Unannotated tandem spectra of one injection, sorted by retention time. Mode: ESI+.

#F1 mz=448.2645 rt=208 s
S 20-100% | 448.2639; 430.2521
M 5-20% | 446.2513; 431.2549; 330.1963; 348.2087
W 0-5% | 432.2603; 428.2324; 349.2112; 291.1594; 159.0629; 110.0432; 130.0253; 412.2438; 433.2418; 445.1728; 331.1899; 322.1843; 434.2901; 116.0449; 362.2215; 264.1453; 142.0642; 255.1078; 145.0811; 403.2591; 101.0317; 332.1546

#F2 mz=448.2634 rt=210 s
S 20-100% | 448.2642
M 5-20% | 348.2075; 430.2533; 330.1958
W 0-5% | 349.2108; 431.2551; 432.2654; 446.2485; 331.2028; 312.1833; 302.1987; 350.2152; 246.1336

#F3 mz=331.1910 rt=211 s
S 20-100% | 144.0573; 146.0364
M 5-20% | 132.0558; 188.0509; 145.0603; 171.0706
W 0-5% | 118.0402; 217.0788

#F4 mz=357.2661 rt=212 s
S 20-100% | 212.1830; 98.0681; 86.0665; 141.0788; 187.0880; 130.0613; 243.1551
M 5-20% | 169.1504; 84.0503; 213.1861; 99.0720; 137.0372; 113.0791; 357.2707
W 0-5% | 107.0565; 337.0246; 197.1481; 216.0898; 241.1401

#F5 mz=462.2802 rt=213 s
S 20-100% | 462.2801; 444.2690
M 5-20% | 330.1964; 445.2729; 348.2076
W 0-5% | 331.1999; 349.2123; 446.2757; 312.1833

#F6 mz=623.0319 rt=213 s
S 20-100% | 623.0316; 540.0045; 477.9849; 558.0161
M 5-20% | 455.9823; 475.9913; 393.9655; 413.9682; 415.9664; 541.0054; 331.9426; 351.9501; 621.3327; 457.9797
W 0-5% | 620.3510; 287.9358; 395.9632; 348.2101

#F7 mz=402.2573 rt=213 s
S 20-100% | 402.2567
M 5-20% | 400.2419
W 0-5% | 330.1939; 286.1667; 348.2055; 144.0577; 288.1143; 170.1327; 298.1675; 287.1728; 217.0786; 186.1086; 331.1982; 359.2080

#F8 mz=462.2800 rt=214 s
S 20-100% | 462.2803; 444.2690
M 5-20% | 445.2725; 330.1972
W 0-5% | 348.2065; 426.2595; 446.2760

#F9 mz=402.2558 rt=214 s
S 20-100% | 402.2569; 400.2414
W 0-5% | 298.1668; 144.0580; 330.1962; 299.1755; 348.2066; 217.0787

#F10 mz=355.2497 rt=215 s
S 20-100% | 241.1396; 196.1515; 70.0334
M 5-20% | 144.0769; 242.1407; 145.0800; 98.0677; 243.1561; 353.2177; 195.0922; 304.1785; 166.0654; 116.0817; 197.0878; 197.1511; 322.1938; 217.1068; 133.0739; 107.0577; 95.0550; 311.1610; 151.0879; 131.0593; 163.0909; 161.0745; 247.1369; 157.0766
W 0-5% | 198.1686

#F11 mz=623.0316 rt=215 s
S 20-100% | 623.0316; 540.0038; 477.9851; 558.0161
M 5-20% | 475.9903; 393.9635; 455.9833; 415.9643; 413.9727; 541.0060; 331.9420; 621.3346; 351.9518
W 0-5% | 457.9810; 620.3456; 373.9588; 395.9615; 289.9290

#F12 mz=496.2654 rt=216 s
S 20-100% | 496.2656; 478.2544
M 5-20% | 479.2580; 330.1958; 348.2081
W 0-5% | 131.0245; 107.0216; 103.0261; 460.2434; 349.2108; 480.2594; 493.2748

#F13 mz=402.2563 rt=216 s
S 20-100% | 402.2567
M 5-20% | 400.2396
W 0-5% | 300.1809; 399.2266; 301.1896; 285.1562; 286.1587; 267.1408; 95.0564; 284.1501; 121.0728; 302.1999; 232.1174; 173.1003; 382.2380; 160.0916; 226.1665; 121.0394; 96.0517; 303.1895; 177.0654; 172.0918; 159.0936; 266.1371; 145.0409; 170.0743; 86.0649; 236.1336

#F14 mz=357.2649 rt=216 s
S 20-100% | 241.1389; 198.1661; 196.1515; 144.0781; 84.0503; 243.1530; 70.0328; 98.0677
M 5-20% | 169.1489; 197.1494; 242.1420; 88.0092; 72.0492; 199.1687; 145.0825; 86.0667; 82.0348
W 0-5% | 116.0815; 127.0854

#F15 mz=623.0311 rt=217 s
S 20-100% | 623.0314; 540.0038; 477.9861; 558.0162
M 5-20% | 393.9626; 475.9897; 455.9809; 541.0076; 413.9708; 415.9650; 331.9420; 621.3551; 351.9495
W 0-5% | 290.9137; 373.9534; 457.9822; 620.3606; 289.9327; 395.9627

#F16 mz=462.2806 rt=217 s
S 20-100% | 462.2805
M 5-20% | 348.2076; 444.2688; 330.1962
W 0-5% | 349.2108; 445.2733; 331.1998; 446.2825; 460.2687

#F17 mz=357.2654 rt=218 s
S 20-100% | 198.1668; 84.0507; 144.0784; 243.1543; 72.0488
M 5-20% | 342.1967; 199.1688; 169.1482; 88.0098; 197.1463; 85.0540; 98.0680
W 0-5% | 241.1430

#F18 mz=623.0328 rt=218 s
S 20-100% | 623.0312; 540.0038; 477.9850; 558.0159
M 5-20% | 475.9889; 455.9817; 393.9617; 413.9715; 541.0052; 415.9647; 331.9473; 621.3437; 351.9510
W 0-5% | 621.3953; 620.3696; 289.9320; 395.9578; 478.9851; 457.9850

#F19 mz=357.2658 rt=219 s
S 20-100% | 137.0355; 198.1672
M 5-20% | 84.0508; 86.0678; 248.1489; 138.0405; 131.0591; 131.0239; 130.0985; 107.0576; 147.0212; 277.0753; 355.1878; 291.0912; 144.0792
W 0-5% | 145.0408; 199.1692; 263.0889; 342.2070; 94.0102; 117.0467; 122.0093; 319.1887

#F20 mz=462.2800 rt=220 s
S 20-100% | 462.2804
M 5-20% | 444.2697; 348.2076
W 0-5% | 445.2711; 330.1956; 234.1296; 349.2097; 446.2829; 136.0382; 260.1482; 460.2650; 426.2624; 331.1982; 459.2705; 302.2005

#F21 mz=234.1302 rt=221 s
S 20-100% | 234.1292
M 5-20% | 105.0406; 157.0794; 119.0611; 145.0764; 220.0548; 130.9757; 127.0484; 129.0454; 79.0223; 91.0247; 192.0588; 144.0687; 191.0515; 160.0467; 103.0293; 159.0176; 172.0993; 81.0369; 148.0970
W 0-5% | 109.0748; 84.9033; 117.0429; 147.0901; 156.9921

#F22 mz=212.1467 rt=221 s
S 20-100% | 98.0315; 86.0299; 70.0326
M 5-20% | 127.0859; 109.0744
W 0-5% | 67.0190

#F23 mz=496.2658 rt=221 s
S 20-100% | 496.2657; 494.3443; 450.3148; 493.2785; 348.2096; 494.2735
M 5-20% | 478.2583; 452.2962; 234.1320; 480.2713; 336.2069; 284.1502; 380.2425; 451.3137; 493.2319; 175.0894; 116.0461; 453.3078; 337.2013; 338.2186; 350.2225; 330.1974; 95.0574; 149.0725; 349.2107; 125.0332; 477.2384; 147.0228

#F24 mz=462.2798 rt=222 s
S 20-100% | 462.2806
M 5-20% | 460.2635; 348.2055; 444.2657; 459.2256; 174.0917; 136.0367; 459.2658; 460.2272; 443.2390; 330.1962; 460.3189
W 0-5% | 145.0773; 442.2623; 86.0669; 137.0324; 152.0331; 445.2717; 234.1317; 460.7785; 402.2656; 132.0773; 128.0824; 167.0871; 116.0425; 233.1126; 149.0717; 91.0257

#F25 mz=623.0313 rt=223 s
S 20-100% | 623.0312; 540.0031; 477.9833; 558.0134
M 5-20% | 393.9618; 413.9711; 475.9901; 541.0065; 455.9812; 415.9664; 331.9435; 621.3727
W 0-5% | 457.9759; 620.3747; 351.9503; 333.9403; 559.0158

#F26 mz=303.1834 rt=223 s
S 20-100% | 171.0599; 229.1065; 303.1819; 227.1266
M 5-20% | 267.1599; 167.0127; 285.1729; 230.1080; 172.0625; 211.0927; 173.0749; 286.0336; 301.0596; 119.0583; 145.0772; 143.0640; 175.0894; 187.1255; 185.1123; 149.0731
W 0-5% | 147.0559; 258.0337; 121.0733; 133.0767; 81.0388; 214.0803; 93.0406; 157.0793

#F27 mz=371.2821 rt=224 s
S 20-100% | 212.1830; 98.0677; 86.0663; 155.0948; 201.1044; 257.1707
M 5-20% | 213.1867; 144.0786; 183.1657; 88.0099; 99.0712; 127.0966
W 0-5% | 87.0696

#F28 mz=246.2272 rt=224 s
S 20-100% | 246.2276; 228.2151
M 5-20% | 106.0592; 88.0465; 70.0332; 102.0623; 244.1906
W 0-5% | 202.1966; 184.1915; 172.0901; 229.2163; 95.0563; 169.0427

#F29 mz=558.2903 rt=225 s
S 20-100% | 426.2437; 348.2082; 408.2326; 427.2473
M 5-20% | 236.1321; 409.2360; 512.3589; 349.2099; 390.2390; 428.2545; 515.3480; 558.2875
W 0-5% | 330.1959

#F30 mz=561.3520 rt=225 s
S 20-100% | 561.3516; 348.2078
M 5-20% | 236.1336; 349.2121
W 0-5% | 512.3550; 426.2422; 390.2393; 515.3471; 494.3455; 408.2322; 559.3185; 427.2471; 444.2881; 513.3563; 330.1972; 350.2138; 516.3491; 237.1369

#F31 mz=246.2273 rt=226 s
S 20-100% | 246.2281
M 5-20% | 228.2146; 244.1912; 88.0476; 106.0575; 131.0606; 120.0602; 145.0800; 119.0615; 172.0887; 201.1104; 203.1242; 124.0621; 121.0741; 169.0481
W 0-5% | 153.0009; 185.0192; 162.0769; 165.0460; 107.0537; 105.0418; 228.1565; 102.0647; 193.0278; 187.0559; 202.1953; 219.0543; 70.0340

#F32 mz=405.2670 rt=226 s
S 20-100% | 212.1833; 98.0677; 86.0667; 132.0564; 178.0657; 189.0833
M 5-20% | 291.1578; 213.1868; 235.0913; 99.0721; 120.0546; 403.2394
W 0-5% | 179.0703

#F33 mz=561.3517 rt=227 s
S 20-100% | 561.3522; 348.2063
M 5-20% | 147.0204; 236.1327; 390.2406; 559.3263; 512.3552; 349.2100
W 0-5% | 513.3581; 494.3442; 515.3402; 559.2571; 558.3351; 526.3718; 350.2166; 495.3442; 237.1378; 516.3391; 391.2481; 544.3763; 541.3206; 248.1011; 144.0790; 330.2017; 485.2344; 389.1994; 372.2296; 123.0535

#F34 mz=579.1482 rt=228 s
S 20-100% | 287.0430; 576.3715; 131.0241; 577.3353; 353.2213
M 5-20% | 348.2044; 288.0475; 132.0275; 103.0264; 349.2124; 275.0759; 236.1320; 354.2273; 387.1971; 510.3381; 497.3057; 331.1911; 227.1101; 351.1756; 107.0581
W 0-5% | 491.2537; 428.2598; 390.2364; 463.2940; 70.0325; 189.1077; 133.0366; 369.1870

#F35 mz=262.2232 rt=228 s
S 20-100% | 214.1989; 262.2234
M 5-20% | 88.0455; 215.2026; 118.0607

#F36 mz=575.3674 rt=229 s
S 20-100% | 575.3680; 348.2078
M 5-20% | 349.2110
W 0-5% | 330.1953; 529.3622; 573.3019; 530.3685; 331.2012; 236.1341; 350.2158; 132.0773

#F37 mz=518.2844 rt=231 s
S 20-100% | 402.2317; 403.2349; 384.2201
M 5-20% | 385.2255; 516.3239; 404.2405

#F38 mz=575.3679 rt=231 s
S 20-100% | 575.3680; 348.2075
M 5-20% | 349.2105
W 0-5% | 529.3621; 330.1965; 573.2998; 530.3632

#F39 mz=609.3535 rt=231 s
S 20-100% | 609.3518; 348.2082
M 5-20% | 607.3462; 607.3817; 349.2088
W 0-5% | 606.3485; 86.0667; 563.3464; 330.1949; 606.3018; 565.3880; 171.0921; 349.1651; 307.1815; 589.3317; 564.3503; 229.1348; 251.1137; 317.1701; 119.0630; 357.1892; 323.1416; 591.3461; 607.2420; 145.0782; 565.2908; 163.0510; 99.0147

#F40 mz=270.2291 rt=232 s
S 20-100% | 156.1157
M 5-20% | 127.0859; 112.0849; 99.0518; 157.1199
W 0-5% | 224.1261; 168.0585

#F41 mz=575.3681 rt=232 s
S 20-100% | 575.3678
M 5-20% | 348.2069; 349.2109
W 0-5% | 529.3600; 573.3076; 350.2193; 389.0955; 417.0919; 236.1333; 330.1926; 490.3030

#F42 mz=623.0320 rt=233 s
S 20-100% | 623.0309; 540.0042; 477.9843; 558.0158
M 5-20% | 393.9620; 475.9912; 455.9824; 415.9655; 541.0083; 413.9700; 621.3621; 457.9821; 620.3735; 331.9457; 351.9521; 333.1913
W 0-5% | 289.9315; 478.9800

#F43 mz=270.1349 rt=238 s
S 20-100% | 168.0594; 224.1264; 141.0462; 142.0428
M 5-20% | 169.0647; 182.0762; 167.0517; 115.0278; 225.1301; 242.1385; 181.0684; 130.0401; 140.0256; 222.1106; 195.0856; 153.0349; 154.0423; 207.0986; 194.0780
W 0-5% | 192.0747; 129.0442; 196.0922; 156.0587

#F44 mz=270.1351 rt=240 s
S 20-100% | 168.0597; 224.1273; 141.0466
M 5-20% | 167.0517; 169.0664; 182.0763; 225.1306; 222.1082; 242.1355; 142.0437; 115.0291; 140.0246; 194.0696; 105.0435; 195.0843; 156.0608; 196.0935; 136.0381; 181.0683; 105.0062; 129.0445; 130.0411; 207.1010; 107.0582
W 0-5% | 153.0357; 192.0737; 209.1046; 125.0691

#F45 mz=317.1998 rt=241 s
S 20-100% | 187.0557; 213.0743
M 5-20% | 199.0559; 171.0593; 157.0432; 188.0605; 269.1760; 159.0585; 149.0726; 227.1255; 213.1097; 185.0755; 131.0618; 315.1476; 145.0416; 214.0786; 203.0890
W 0-5% | 157.0788; 105.0415; 93.0415; 173.0391; 297.1006; 269.1414; 185.1143; 147.0944

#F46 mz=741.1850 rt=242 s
S 20-100% | 147.0208; 287.0419
M 5-20% | 148.0246; 119.0234
W 0-5% | 165.0331

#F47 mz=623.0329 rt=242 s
S 20-100% | 623.0320; 540.0043; 477.9852; 558.0150
M 5-20% | 393.9632; 475.9883; 455.9814; 413.9703; 415.9675; 331.9421; 541.0044; 351.9506; 621.3992; 621.3572
W 0-5% | 478.9857; 289.9295; 559.0205; 290.9142; 287.9368

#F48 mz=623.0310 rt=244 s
S 20-100% | 623.0320; 540.0036; 477.9843; 558.0164
M 5-20% | 393.9643; 475.9883; 455.9832; 415.9668; 413.9687; 331.9452; 541.0067; 621.3895; 351.9489
W 0-5% | 373.9561; 457.9776; 353.9462; 289.9289; 620.3839

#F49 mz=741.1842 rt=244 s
S 20-100% | 147.0215; 287.0423
M 5-20% | 148.0235; 739.4283; 739.3683; 738.4516; 184.0511; 119.0228; 353.2223
W 0-5% | 288.0466; 131.0234; 213.0197; 165.0316

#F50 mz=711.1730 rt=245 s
S 20-100% | 213.0215; 425.1175; 115.0125
M 5-20% | 214.0254; 426.1229; 353.2223; 709.4214
W 0-5% | 708.3974; 147.0189; 84.9983; 622.0334; 351.2058

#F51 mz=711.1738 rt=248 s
S 20-100% | 213.0218; 425.1169
M 5-20% | 115.0124; 214.0256; 84.9980; 426.1208

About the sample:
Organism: Cortinarius anomalus
MS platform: impact HD
Study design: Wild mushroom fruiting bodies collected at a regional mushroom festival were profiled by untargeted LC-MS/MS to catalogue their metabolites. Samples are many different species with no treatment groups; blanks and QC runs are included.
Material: mushroom fruiting body tissue
Extract: methanol
Setting: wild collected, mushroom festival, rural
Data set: Mount Pisgah Mushrooms 2019 Samples
